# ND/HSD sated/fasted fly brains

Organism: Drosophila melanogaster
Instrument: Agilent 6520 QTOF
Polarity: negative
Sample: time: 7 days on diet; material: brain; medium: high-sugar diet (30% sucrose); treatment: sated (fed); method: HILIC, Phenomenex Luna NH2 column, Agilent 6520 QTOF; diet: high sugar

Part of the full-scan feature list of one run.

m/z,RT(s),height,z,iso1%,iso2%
274.879,748,8.4e2,-,-,-
696.978,748,8.2e2,-,-,-
598.863,749,7.5e2,-,-,-
218.101,751,1.8e3,-,-,-
238.883,751,1.2e3,-,-,-
690.899,751,9.6e2,-,-,-
516.858,751,9.3e2,-,-,-
410.821,751,8.8e2,-,-,-
710.841,751,8.5e2,-,-,-
510.932,752,1.1e3,-,-,-
180.928,752,9.8e2,-,-,-
402.895,753,1.3e3,-,-,-
224.933,753,1.2e3,-,-,-
306.069,756,1.5e3,-,-,-
338.974,756,1.4e3,-,-,-
680.977,756,9.7e2,-,-,-
410.943,757,1.9e3,-,-,-
706.013,757,1.6e3,-,-,-
198.936,757,9.8e2,-,-,-
368.937,757,9.5e2,-,-,-
405.009,757,9.5e2,-,-,-
428.967,757,9.2e2,-,-,-
633.056,757,8.8e2,-,-,-
224.067,757,7.3e2,-,-,-
128.034,758,2.1e3,-,-,-
410.901,758,1.8e3,-,-,-
656.989,758,1.5e3,-,-,-
470.026,758,1.1e3,-,-,-
238.885,758,9.7e2,-,-,-
628.850,758,9.5e2,-,-,-
387.946,758,7.2e2,-,-,-
604.826,759,9.8e2,-,-,-
548.952,759,7.4e2,-,-,-
392.853,759,7.2e2,-,-,-
388.980,760,2.1e3,-,-,-
246.942,760,1.6e3,-,-,-
207.112,760,1.6e3,-,-,-
276.984,760,1.2e3,-,-,-
283.308,760,9.6e2,-,-,-
99.044,760,9.0e2,-,-,-
246.896,762,2.2e3,-,-,-
183.006,762,1.1e3,-,-,-
546.902,762,7.7e2,-,-,-
286.901,763,1.7e3,-,-,-
598.950,763,1.5e3,-,-,-
516.856,763,1.1e3,-,-,-
510.931,763,9.2e2,-,-,-
504.989,763,8.5e2,-,-,-
598.844,763,7.9e2,-,-,-
458.826,763,7.8e2,-,-,-
388.026,764,1.3e3,-,-,-
247.984,764,1.0e3,-,-,-
524.990,764,7.2e2,-,-,-
422.991,765,1.1e3,-,-,-
283.261,765,7.4e2,-,-,-
614.966,766,1.3e3,-,-,-
322.968,766,8.5e2,-,-,-
344.858,766,7.9e2,-,-,-
288.971,766,7.5e2,-,-,-
492.901,767,1.5e3,-,-,-
358.942,767,1.4e3,-,-,-
368.902,767,1.2e3,-,-,-
656.905,767,8.8e2,-,-,-
484.896,767,7.9e2,-,-,-
592.852,767,7.4e2,-,-,-
426.944,768,2.1e3,-,-,-
329.986,768,1.5e3,-,-,-
633.029,768,7.7e2,-,-,-
224.022,768,7.0e2,-,-,-
458.907,769,1.2e3,-,-,-
416.895,769,7.9e2,-,-,-
340.989,770,1.8e3,-,-,-
280.899,770,9.3e2,-,-,-
522.947,770,7.4e2,-,-,-
310.932,771,2.2e3,-,-,-
185.021,771,1.5e3,-,-,-
474.937,771,1.5e3,-,-,-
360.985,771,1.1e3,-,-,-
402.905,771,9.4e2,-,-,-
556.938,771,9.3e2,-,-,-
462.926,771,9.0e2,-,-,-
638.937,771,7.3e2,-,-,-
392.935,772,2.2e3,-,-,-
464.895,772,7.5e2,-,-,-
256.927,773,8.0e2,-,-,-
540.906,773,7.5e2,-,-,-
572.914,773,7.2e2,-,-,-
292.891,774,8.4e2,-,-,-
466.949,775,1.1e3,-,-,-
691.979,775,7.1e2,-,-,-
384.948,776,1.2e3,-,-,-
456.837,777,9.4e2,-,-,-
408.913,777,8.3e2,-,-,-
358.942,778,1.9e3,-,-,-
468.936,778,1.4e3,-,-,-
392.936,780,1.9e3,-,-,-
824.730,780,8.0e2,-,-,-
340.988,781,1.4e3,-,-,-
534.812,781,1.0e3,-,-,-
490.909,783,7.5e2,-,-,-
512.831,784,8.1e2,-,-,-
360.985,785,9.7e2,-,-,-
440.946,786,1.0e3,-,-,-
556.799,786,9.0e2,-,-,-
330.989,786,7.9e2,-,-,-
442.985,786,7.0e2,-,-,-
384.950,787,1.4e3,-,-,-
824.722,787,7.9e2,-,-,-
302.948,788,2.0e3,-,-,-
594.786,788,8.3e2,-,-,-
380.934,788,7.7e2,-,-,-
400.867,789,2.6e3,-,-,-
238.958,789,1.2e3,-,-,-
178.983,789,1.0e3,-,-,-
283.265,789,9.4e2,-,-,-
220.942,789,8.6e2,-,-,-
458.831,789,8.3e2,-,-,-
288.968,789,7.4e2,-,-,-
157.123,790,2.3e3,-,-,-
122.967,790,1.9e3,-,-,-
329.986,790,1.1e3,-,-,-
352.861,791,2.3e3,-,-,-
408.835,791,7.7e2,-,-,-
320.903,791,7.2e2,-,-,-
434.858,792,1.3e3,-,-,-
450.829,792,1.0e3,-,-,-
540.827,792,8.8e2,-,-,-
214.932,792,8.6e2,-,-,-
411.987,792,7.9e2,-,-,-
248.892,792,7.3e2,-,-,-
376.905,793,1.4e3,-,-,-
183.004,793,1.3e3,-,-,-
354.860,793,1.2e3,-,-,-
392.859,793,1.1e3,-,-,-
336.907,793,9.7e2,-,-,-
556.804,793,9.1e2,-,-,-
280.902,793,7.5e2,-,-,-
262.944,794,2.0e3,-,-,-
258.985,794,1.9e3,-,-,-
176.044,794,1.4e3,-,-,-
326.908,794,1.1e3,-,-,-
257.046,794,9.9e2,-,-,-
402.910,794,9.1e2,-,-,-
451.083,794,7.3e2,-,-,-
164.973,795,1.7e3,-,-,-
506.830,795,1.1e3,-,-,-
156.987,795,1.1e3,-,-,-
115.075,795,9.2e2,-,-,-
227.200,795,8.8e2,-,-,-
534.813,795,8.5e2,-,-,-
124.963,795,8.3e2,-,-,-
456.838,796,1.2e3,-,-,-
440.872,796,1.1e3,-,-,-
612.802,796,9.8e2,-,-,-
292.896,796,9.3e2,-,-,-
344.866,796,9.3e2,-,-,-
336.959,796,9.0e2,-,-,-
177.983,797,1.7e3,-,-,-
428.848,797,8.0e2,-,-,-
408.910,797,7.5e2,-,-,-
304.865,797,7.0e2,-,-,-
310.931,798,1.9e3,-,-,-
440.864,798,1.2e3,-,-,-
288.901,798,7.9e2,-,-,-
444.823,798,7.4e2,-,-,-
276.942,799,2.6e3,-,-,-
246.898,799,2.1e3,-,-,-
416.893,799,8.5e2,-,-,-
562.799,799,7.9e2,-,-,-
304.935,800,1.2e3,-,-,-
244.905,801,7.5e2,-,-,-
426.956,806,9.5e2,-,-,-
286.906,807,1.9e3,-,-,-
230.925,807,1.5e3,-,-,-
180.945,807,1.2e3,-,-,-
354.857,807,1.1e3,-,-,-
450.976,807,7.9e2,-,-,-
158.949,808,9.2e2,-,-,-
691.973,808,7.7e2,-,-,-
968.004,808,7.6e2,-,-,-
217.001,809,8.3e2,-,-,-
320.906,810,7.3e2,-,-,-
336.902,811,1.1e3,-,-,-
262.950,812,1.7e3,-,-,-
458.824,812,8.6e2,-,-,-
344.866,812,8.4e2,-,-,-
285.101,812,7.8e2,-,-,-
234.923,812,7.3e2,-,-,-
344.956,813,1.0e3,-,-,-
214.935,813,8.9e2,-,-,-
392.857,813,8.1e2,-,-,-
358.887,813,7.8e2,-,-,-
227.202,814,7.9e2,-,-,-
248.972,815,2.3e3,-,-,-
360.988,815,7.1e2,-,-,-
416.841,818,1.3e3,-,-,-
440.872,818,8.3e2,-,-,-
198.909,818,7.3e2,-,-,-
451.088,819,1.0e3,-,-,-
258.924,819,9.6e2,-,-,-
